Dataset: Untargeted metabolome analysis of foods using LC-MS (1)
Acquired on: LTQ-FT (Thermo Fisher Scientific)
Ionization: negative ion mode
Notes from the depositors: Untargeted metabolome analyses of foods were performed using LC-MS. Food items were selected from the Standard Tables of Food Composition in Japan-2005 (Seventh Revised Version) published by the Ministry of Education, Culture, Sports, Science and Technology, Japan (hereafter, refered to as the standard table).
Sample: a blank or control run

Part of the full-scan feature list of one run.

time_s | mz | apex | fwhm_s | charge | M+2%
1673 | 424.968 | 6.4e2 | 20 | - | -
1676 | 1381.082 | 7.4e2 | 8 | - | -
1679 | 613.829 | 1.3e3 | 23 | - | -
1679 | 690.555 | 1.2e3 | 21 | - | -
1679 | 789.207 | 9.0e2 | 18 | - | -
1679 | 552.451 | 8.3e2 | 29 | - | -
1679 | 394.609 | 6.9e2 | 20 | - | -
1679 | 424.963 | 6.7e2 | 23 | - | -
1681 | 613.804 | 1.1e3 | 26 | - | -
1681 | 789.172 | 8.7e2 | 13 | - | -
1684 | 690.533 | 1.3e3 | 18 | - | -
1684 | 613.813 | 1.3e3 | 13 | - | -
1684 | 424.950 | 5.7e2 | 15 | - | -
1686 | 690.545 | 1.4e3 | 21 | - | -
1686 | 789.192 | 1.0e3 | 39 | - | -
1686 | 424.956 | 7.5e2 | 13 | - | -
1694 | 552.402 | 9.2e2 | 41 | - | -
1694 | 502.186 | 5.5e2 | 35 | - | -
1697 | 394.575 | 7.4e2 | 96 | - | -
1701 | 613.774 | 1.4e3 | 10 | - | -
1701 | 789.131 | 9.9e2 | 35 | - | -
1701 | 424.921 | 7.2e2 | 50 | - | -
1701 | 394.570 | 7.0e2 | 40 | - | -
1701 | 460.337 | 6.4e2 | 41 | - | -
1704 | 789.159 | 1.1e3 | 30 | - | -
1709 | 613.794 | 1.3e3 | 38 | - | -
1709 | 394.585 | 6.5e2 | 37 | - | -
1709 | 502.197 | 5.2e2 | 33 | - | -
1716 | 613.776 | 1.2e3 | 25 | - | -
1719 | 920.665 | 6.3e2 | 55 | - | -
1722 | 613.761 | 9.0e2 | 21 | - | -
1722 | 394.566 | 5.3e2 | 8 | - | -
1724 | 613.784 | 1.6e3 | 45 | - | -
1724 | 789.145 | 1.1e3 | 83 | - | -
1727 | 690.505 | 1.6e3 | 63 | - | -
1727 | 552.407 | 1.0e3 | 45 | - | -
1727 | 394.580 | 9.2e2 | 52 | - | -
1727 | 424.931 | 9.1e2 | 27 | - | -
1727 | 460.341 | 6.7e2 | 45 | - | -
1727 | 502.188 | 5.9e2 | 25 | - | -
1729 | 552.391 | 6.4e2 | 37 | - | -
1734 | 613.807 | 1.2e3 | 12 | - | -
1734 | 424.946 | 7.4e2 | 17 | - | -
1739 | 690.545 | 9.2e2 | 15 | - | -
1741 | 424.937 | 7.8e2 | 25 | - | -
1744 | 1104.796 | 6.5e2 | 67 | - | -
1746 | 394.584 | 7.5e2 | 23 | - | -
1746 | 460.349 | 6.2e2 | 30 | - | -
1746 | 920.686 | 6.2e2 | 46 | - | -
1746 | 502.199 | 5.5e2 | 35 | - | -
1749 | 690.493 | 9.0e2 | 15 | - | -
1759 | 424.941 | 8.8e2 | 25 | - | -
1759 | 460.352 | 6.5e2 | 51 | - | -
1761 | 394.588 | 8.7e2 | 35 | - | -
1766 | 690.494 | 1.3e3 | 17 | - | -
1766 | 552.397 | 9.0e2 | 39 | - | -
1766 | 424.923 | 6.2e2 | 34 | - | -
1771 | 1065.995 | 5.3e2 | 57 | - | -
1774 | 613.811 | 1.6e3 | 18 | - | -
1774 | 690.535 | 1.5e3 | 13 | - | -
1774 | 502.211 | 6.7e2 | 18 | - | -
1776 | 1381.010 | 8.1e2 | 36 | - | -
1779 | 613.779 | 1.0e3 | 18 | - | -
1782 | 613.799 | 1.5e3 | 51 | - | -
1782 | 789.164 | 1.2e3 | 53 | - | -
1782 | 552.422 | 1.0e3 | 35 | - | -
1782 | 424.944 | 8.6e2 | 33 | - | -
1782 | 502.200 | 5.9e2 | 26 | - | -
1784 | 394.590 | 9.6e2 | 21 | - | -
1789 | 394.576 | 5.2e2 | 29 | - | -
1795 | 789.143 | 8.7e2 | 23 | - | -
1798 | 690.516 | 1.4e3 | 15 | - | -
1798 | 552.416 | 1.0e3 | 13 | - | -
1798 | 920.676 | 6.3e2 | 13 | - | -
1806 | 789.189 | 9.6e2 | 11 | - | -
1806 | 613.827 | 5.6e2 | 13 | - | -
1806 | 394.603 | 5.5e2 | 21 | - | -
1808 | 613.819 | 1.2e3 | 13 | - | -
1808 | 394.596 | 6.6e2 | 14 | - | -
1808 | 424.955 | 5.4e2 | 21 | - | -
1811 | 613.809 | 1.4e3 | 19 | - | -
1816 | 690.516 | 1.5e3 | 18 | - | -
1816 | 789.155 | 1.0e3 | 30 | - | -
1826 | 424.932 | 6.5e2 | 10 | - | -
1826 | 460.341 | 5.7e2 | 23 | - | -
1834 | 613.778 | 1.3e3 | 10 | - | -
1834 | 552.401 | 9.4e2 | 10 | - | -
1836 | 613.788 | 1.5e3 | 17 | - | -
1836 | 424.935 | 8.2e2 | 34 | - | -
1838 | 690.528 | 1.5e3 | 20 | - | -
1838 | 552.424 | 8.4e2 | 20 | - | -
1841 | 1104.827 | 5.7e2 | 25 | - | -
1844 | 690.499 | 1.4e3 | 33 | - | -
1844 | 613.779 | 1.4e3 | 13 | - | -
1844 | 789.138 | 1.0e3 | 20 | - | -
1849 | 690.518 | 1.4e3 | 27 | - | -
1851 | 502.194 | 5.3e2 | 47 | - | -
1854 | 789.163 | 1.1e3 | 21 | - | -
1854 | 424.940 | 7.9e2 | 54 | - | -
1854 | 502.202 | 5.2e2 | 24 | - | -
